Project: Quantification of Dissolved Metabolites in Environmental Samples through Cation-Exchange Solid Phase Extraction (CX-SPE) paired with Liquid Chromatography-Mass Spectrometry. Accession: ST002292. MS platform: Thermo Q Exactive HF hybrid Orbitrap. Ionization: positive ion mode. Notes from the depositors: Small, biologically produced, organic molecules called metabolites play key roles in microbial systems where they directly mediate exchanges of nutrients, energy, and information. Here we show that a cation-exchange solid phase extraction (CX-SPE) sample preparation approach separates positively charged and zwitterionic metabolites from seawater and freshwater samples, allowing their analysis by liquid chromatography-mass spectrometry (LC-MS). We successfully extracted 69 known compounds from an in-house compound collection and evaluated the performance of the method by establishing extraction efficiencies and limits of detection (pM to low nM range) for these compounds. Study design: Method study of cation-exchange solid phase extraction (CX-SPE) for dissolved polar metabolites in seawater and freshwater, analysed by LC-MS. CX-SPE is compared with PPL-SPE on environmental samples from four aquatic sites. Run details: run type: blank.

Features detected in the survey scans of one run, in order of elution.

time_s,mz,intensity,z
683,182.129,2.6e4,-
683,169.097,2.5e4,-
683,164.082,2.5e4,-
683,180.113,2.4e4,-
683,127.062,2.3e4,-
683,153.102,2.3e4,-
683,162.103,2.2e4,-
683,115.964,2.1e4,-
683,135.055,2.0e4,-
683,202.109,2.0e4,-
683,151.062,1.7e4,-
683,164.118,1.6e4,-
683,217.107,1.4e4,-
684,136.022,4.9e4,-
685,186.222,1.3e4,-
686,120.056,4.2e4,-
686,70.041,2.3e4,-
686,106.066,2.3e4,-
686,108.045,2.0e4,-
686,467.147,1.5e4,-
686,315.301,1.5e4,-
686,68.050,1.4e4,-
687,112.062,8.0e4,-
687,96.056,5.6e4,-
687,144.081,1.9e4,-
687,122.060,1.9e4,-
687,98.097,1.5e4,-
687,105.045,7.3e4,-
687,384.221,1.7e4,-
687,186.953,1.5e4,-
687,170.097,1.3e4,-
689,200.968,1.9e4,-
690,112.040,1.6e4,-
690,136.076,1.4e4,-
691,375.038,6.5e4,-
691,362.023,3.3e4,-
691,137.071,1.9e4,-
691,141.047,1.9e4,-
691,352.059,1.5e4,-
691,229.119,1.3e4,-
691,233.915,1.3e4,-
691,164.107,1.3e4,-
692,105.045,7.1e4,-
692,179.065,3.2e4,-
692,397.020,2.7e4,-
692,313.996,1.8e4,-
692,209.154,1.8e4,-
692,140.143,1.6e4,-
692,158.097,1.5e4,-
692,227.149,1.4e4,-
692,150.113,1.4e4,-
692,423.183,1.4e4,-
693,252.025,3.1e4,-
693,137.107,1.5e4,-
693,169.002,1.4e4,-
694,135.102,1.4e4,-
695,242.223,2.3e4,-
695,210.113,1.4e4,-
697,160.023,1.6e4,-
697,256.264,1.4e4,-
697,452.322,1.3e4,-
698,176.103,1.9e4,-
698,397.974,1.7e4,-
698,466.991,1.6e4,-
698,402.016,1.5e4,-
698,587.750,1.4e4,-
698,232.912,1.4e4,-
698,302.305,1.3e4,-
699,496.871,1.6e4,-
700,229.199,1.6e4,-
701,213.094,3.1e4,-
701,315.301,1.4e4,-
701,142.004,1.4e4,-
702,105.045,6.9e4,-
702,208.934,2.5e4,-
702,180.102,1.6e4,-
702,108.081,1.4e4,-
703,407.050,1.9e4,-
704,219.983,1.4e4,-
705,141.077,1.8e4,-
705,103.051,1.8e4,-
706,369.101,1.7e4,-
706,67.030,1.4e4,-
707,106.053,4.4e4,-
707,152.118,1.6e4,-
708,102.075,1.4e4,-
709,214.984,2.8e4,-
710,377.146,5.0e4,-
710,372.191,2.6e4,-
710,148.060,2.1e4,-
711,430.022,1.6e4,-
711,230.150,1.4e4,-
712,102.067,9.0e4,-
712,130.098,5.4e4,-
712,154.098,5.3e4,-
712,137.082,5.3e4,-
712,114.103,4.9e4,-
712,155.093,3.9e4,-
712,123.067,3.8e4,-
712,145.097,3.4e4,-
712,99.067,3.3e4,-
712,116.082,3.2e4,-
712,179.093,3.0e4,-
712,170.093,2.8e4,-
712,141.077,2.5e4,-
712,144.113,2.3e4,-
712,153.114,2.0e4,-
712,181.109,2.0e4,-
712,164.093,1.7e4,-
712,207.124,1.4e4,-
713,105.045,7.6e4,-
713,133.064,2.3e4,-
713,127.050,1.4e4,-
714,453.881,1.6e4,-
715,371.092,1.6e4,-
715,180.109,1.3e4,-
715,318.900,1.3e4,-
716,217.107,1.4e4,-
717,365.106,5.1e4,-
717,230.916,3.2e4,-
717,116.028,1.3e4,-
717,232.912,1.3e4,-
718,322.910,2.1e4,-
718,510.840,1.3e4,-
719,105.045,6.8e4,-
719,153.102,1.5e4,-
719,137.107,1.3e4,-
720,369.101,1.4e4,-
720,229.199,1.4e4,-
721,149.060,1.6e4,-
721,107.967,1.4e4,-
722,181.170,1.3e4,-
725,360.150,2.6e4,-
725,131.163,2.3e4,-
725,335.978,1.7e4,-
725,186.953,1.3e4,-
726,341.087,1.3e4,-
727,400.888,5.0e4,-
728,275.091,1.5e4,-
729,134.118,1.8e4,-
730,140.959,6.2e4,-
730,161.129,4.4e4,-
730,106.053,4.0e4,-
730,222.950,1.3e4,-
731,396.916,1.9e4,-
731,184.920,1.3e4,-
732,278.903,8.1e4,-
732,240.918,2.6e4,-
732,356.881,2.5e4,-
732,157.170,2.2e4,-
732,338.870,1.7e4,-
732,384.221,1.4e4,-
732,227.140,1.3e4,-
732,298.909,1.3e4,-
733,230.248,1.5e4,-
734,218.936,6.2e4,-
734,226.905,2.2e4,-
734,213.094,2.1e4,-
734,536.166,1.4e4,-
735,105.045,6.7e4,-
735,300.885,5.1e4,-
735,382.877,2.1e4,-
735,322.867,2.1e4,-
735,452.322,1.5e4,-
735,93.034,1.5e4,-
736,545.999,1.6e4,-
736,170.097,1.3e4,-
738,136.022,5.1e4,-
738,276.895,1.6e4,-
738,496.871,1.5e4,-
738,402.883,1.4e4,-
739,105.045,6.9e4,-
739,120.056,3.2e4,-
739,120.081,1.8e4,-
739,98.097,1.4e4,-
740,112.062,7.6e4,-
740,96.056,5.7e4,-
740,126.078,2.8e4,-
740,70.041,2.0e4,-
740,85.051,2.0e4,-
740,158.097,1.4e4,-
741,142.004,1.5e4,-
741,134.097,1.3e4,-
741,96.958,1.3e4,-
742,587.750,2.3e4,-
742,378.863,2.1e4,-
742,97.051,1.7e4,-
742,279.903,1.7e4,-
742,141.102,1.3e4,-
744,120.941,1.5e4,-
744,115.964,1.4e4,-
745,318.900,1.9e4,-
745,336.862,1.8e4,-
745,135.067,1.7e4,-
745,402.016,1.7e4,-
745,304.900,1.5e4,-
745,140.143,1.5e4,-
745,422.868,1.5e4,-
745,86.097,1.5e4,-
745,384.221,1.4e4,-
